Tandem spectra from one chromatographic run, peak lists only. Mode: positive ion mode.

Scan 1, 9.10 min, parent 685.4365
	ion at 109.0782, 457
	ion at 543.4996, 433
	ion at 547.4780, 421
	ion at 573.4860, 409
	ion at 666.6411, 553
	ion at 683.3887, 433
	ion at 685.4376, 10000

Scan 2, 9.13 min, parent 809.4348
	ion at 146.9610, 1048
	ion at 207.9804, 297
	ion at 461.1976, 1111
	ion at 462.2057, 199
	ion at 483.1892, 460
	ion at 501.1924, 226
	ion at 601.5167, 239
	ion at 602.5131, 209
	ion at 603.5316, 196
	ion at 623.4960, 751
	ion at 625.5189, 342
	ion at 747.4929, 543
	ion at 749.5138, 359
	ion at 750.6181, 661
	ion at 763.4288, 10000
	ion at 764.4312, 3965
	ion at 765.4386, 1526
	ion at 766.4334, 513
	ion at 806.5294, 513
	ion at 806.5665, 671
	ion at 806.6242, 246
	ion at 807.5703, 251

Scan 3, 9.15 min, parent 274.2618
	ion at 88.0479, 858
	ion at 106.0621, 1096
	ion at 165.0325, 544
	ion at 230.1227, 735
	ion at 230.2330, 966
	ion at 256.2501, 3013
	ion at 257.2539, 966
	ion at 274.2606, 10000

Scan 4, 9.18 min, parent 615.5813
	ion at 615.3851, 258
	ion at 615.5801, 10000

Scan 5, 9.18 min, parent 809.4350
	ion at 146.9603, 1469
	ion at 184.0573, 692
	ion at 207.9815, 1906
	ion at 461.1984, 1658
	ion at 462.2024, 374
	ion at 501.1956, 370
	ion at 601.5160, 439
	ion at 603.5315, 365
	ion at 622.4888, 496
	ion at 623.4984, 911
	ion at 624.5145, 420
	ion at 625.5171, 822
	ion at 626.5179, 351
	ion at 747.4871, 749
	ion at 749.5175, 581
	ion at 750.6237, 490
	ion at 751.6300, 349
	ion at 763.4301, 10000
	ion at 764.4328, 3958
	ion at 765.4332, 1300
	ion at 806.5663, 759
	ion at 807.5773, 519

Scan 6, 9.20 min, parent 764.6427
	ion at 101.0463, 222
	ion at 120.9440, 227
	ion at 163.9884, 435
	ion at 184.0559, 242
	ion at 236.1345, 916
	ion at 313.2666, 228
	ion at 480.3614, 407
	ion at 484.3981, 372
	ion at 485.3995, 222
	ion at 498.3733, 1071
	ion at 499.3810, 438
	ion at 500.3873, 271
	ion at 502.4076, 3633
	ion at 503.4113, 1282
	ion at 575.5020, 539
	ion at 576.5056, 3291
	ion at 577.5092, 1648
	ion at 578.5136, 214
	ion at 603.5314, 225
	ion at 625.5103, 302
	ion at 762.6226, 430
	ion at 764.6425, 10000

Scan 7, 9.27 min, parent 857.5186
	ion at 90.9479, 159
	ion at 123.0932, 185
	ion at 184.0534, 477
	ion at 200.9346, 164
	ion at 226.9359, 499
	ion at 239.2268, 165
	ion at 264.9926, 234
	ion at 283.0066, 10000
	ion at 284.0084, 612
	ion at 285.0203, 875
	ion at 301.0155, 171
	ion at 575.5033, 1697
	ion at 576.5053, 826
	ion at 577.5122, 277
	ion at 597.4856, 517
	ion at 598.4855, 170
	ion at 599.5015, 274
	ion at 601.5134, 262
	ion at 602.5231, 232
	ion at 615.5011, 156
	ion at 739.4386, 237
	ion at 857.5175, 2598

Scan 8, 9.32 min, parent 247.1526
	ion at 83.0332, 424
	ion at 107.0366, 895
	ion at 124.0636, 10000
	ion at 125.0672, 479
	ion at 135.9485, 215
	ion at 148.0670, 2266
	ion at 149.0684, 320
	ion at 165.0948, 1298
	ion at 189.0924, 615

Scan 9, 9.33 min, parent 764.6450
	ion at 95.0601, 282
	ion at 120.9431, 332
	ion at 162.0898, 326
	ion at 163.9879, 817
	ion at 184.0553, 930
	ion at 236.1350, 1014
	ion at 480.3641, 361
	ion at 484.3978, 595
	ion at 498.3755, 1339
	ion at 499.3782, 490
	ion at 500.3870, 295
	ion at 502.4090, 3245
	ion at 503.4063, 1234
	ion at 575.5029, 719
	ion at 576.5070, 4624
	ion at 577.5140, 1287
	ion at 578.5140, 323
	ion at 599.5010, 288
	ion at 621.4846, 370
	ion at 762.5107, 320
	ion at 762.6223, 396
	ion at 764.6454, 10000

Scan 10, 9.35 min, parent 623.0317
	ion at 331.9467, 538
	ion at 351.9547, 603
	ion at 393.9624, 1300
	ion at 395.9562, 519
	ion at 413.9734, 867
	ion at 415.9653, 883
	ion at 455.9817, 1272
	ion at 457.9801, 400
	ion at 475.9903, 1538
	ion at 477.9860, 2794
	ion at 540.0045, 7266
	ion at 541.0070, 787
	ion at 558.0148, 2358
	ion at 623.0326, 10000

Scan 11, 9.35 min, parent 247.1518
	ion at 75.9189, 648
	ion at 107.0343, 721
	ion at 124.0638, 10000
	ion at 125.0659, 563
	ion at 133.9509, 1399
	ion at 135.9481, 1302
	ion at 137.9450, 709
	ion at 145.9457, 769
	ion at 147.9382, 412
	ion at 148.0652, 1648
	ion at 181.9608, 509

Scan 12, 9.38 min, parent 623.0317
	ion at 125.9704, 435
	ion at 289.9307, 778
	ion at 331.9439, 736
	ion at 333.9410, 473
	ion at 351.9562, 411
	ion at 353.9447, 371
	ion at 393.9645, 1334
	ion at 413.9714, 1033
	ion at 415.9655, 1569
	ion at 455.9823, 1114
	ion at 457.9800, 435
	ion at 475.9894, 1644
	ion at 477.9845, 2854
	ion at 478.9828, 394
	ion at 540.0042, 8085
	ion at 541.0051, 946
	ion at 558.0142, 3079
	ion at 623.0316, 10000

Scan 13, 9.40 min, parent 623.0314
	ion at 289.9351, 515
	ion at 331.9442, 754
	ion at 351.9516, 433
	ion at 393.9630, 1539
	ion at 413.9717, 933
	ion at 415.9670, 855
	ion at 455.9830, 1529
	ion at 457.9814, 473
	ion at 475.9881, 1519
	ion at 477.9866, 2829
	ion at 540.0038, 7672
	ion at 541.0057, 952
	ion at 558.0153, 2549
	ion at 623.0315, 10000

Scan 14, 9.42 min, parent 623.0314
	ion at 289.9336, 506
	ion at 290.9110, 411
	ion at 331.9431, 817
	ion at 351.9535, 759
	ion at 373.9571, 413
	ion at 393.9638, 1662
	ion at 413.9716, 1316
	ion at 415.9687, 1000
	ion at 455.9836, 1948
	ion at 457.9767, 435
	ion at 475.9911, 1594
	ion at 477.9858, 2926
	ion at 478.9867, 435
	ion at 540.0041, 8296
	ion at 541.0046, 768
	ion at 558.0148, 2587
	ion at 559.0204, 352
	ion at 623.0319, 10000

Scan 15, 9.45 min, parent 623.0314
	ion at 291.9276, 351
	ion at 331.9458, 698
	ion at 351.9506, 609
	ion at 353.9485, 451
	ion at 393.9647, 1385
	ion at 395.9564, 345
	ion at 413.9727, 894
	ion at 415.9658, 677
	ion at 455.9837, 1430
	ion at 457.9772, 354
	ion at 475.9905, 1216
	ion at 477.9851, 2935
	ion at 540.0035, 6847
	ion at 541.0075, 646
	ion at 558.0157, 2059
	ion at 623.0309, 10000

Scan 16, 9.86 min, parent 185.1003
	ion at 72.9077, 834
	ion at 83.0211, 382
	ion at 84.9092, 498
	ion at 84.9319, 1251
	ion at 90.8780, 753
	ion at 90.9212, 712
	ion at 97.9432, 10000
	ion at 100.9053, 1054
	ion at 109.0753, 539
	ion at 113.9397, 3567
	ion at 114.9424, 382
	ion at 116.9458, 1621
	ion at 118.9178, 892
	ion at 118.9461, 481
	ion at 126.9444, 579
	ion at 128.9151, 695
	ion at 128.9398, 741
	ion at 131.9517, 457
	ion at 136.9309, 938
	ion at 141.9366, 573
	ion at 164.9635, 446

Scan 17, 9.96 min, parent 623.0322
	ion at 125.9684, 405
	ion at 269.9237, 379
	ion at 287.9384, 380
	ion at 289.9307, 644
	ion at 331.9437, 979
	ion at 351.9520, 771
	ion at 373.9594, 356
	ion at 393.9641, 1594
	ion at 395.9608, 497
	ion at 413.9712, 1199
	ion at 415.9663, 1019
	ion at 455.9820, 1737
	ion at 457.9793, 567
	ion at 475.9905, 1754
	ion at 477.9860, 2723
	ion at 540.0046, 7948
	ion at 541.0085, 913
	ion at 558.0156, 2333
	ion at 623.0314, 10000

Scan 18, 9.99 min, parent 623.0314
	ion at 269.9242, 410
	ion at 289.9336, 419
	ion at 290.9173, 419
	ion at 331.9452, 1042
	ion at 351.9497, 731
	ion at 353.9493, 467
	ion at 373.9552, 531
	ion at 393.9633, 1828
	ion at 413.9706, 1220
	ion at 415.9679, 1207
	ion at 455.9824, 1749
	ion at 457.9808, 455
	ion at 475.9893, 1688
	ion at 477.9857, 3236
	ion at 540.0051, 8400
	ion at 541.0051, 867
	ion at 558.0175, 2496
	ion at 623.0318, 10000

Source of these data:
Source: Cantharellus californicus
Acquired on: impact HD
Sample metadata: extract: methanol; setting: wild collected, mushroom festival, rural; material: mushroom fruiting body tissue
Project: Mount Pisgah Mushrooms 2019 Samples
Repository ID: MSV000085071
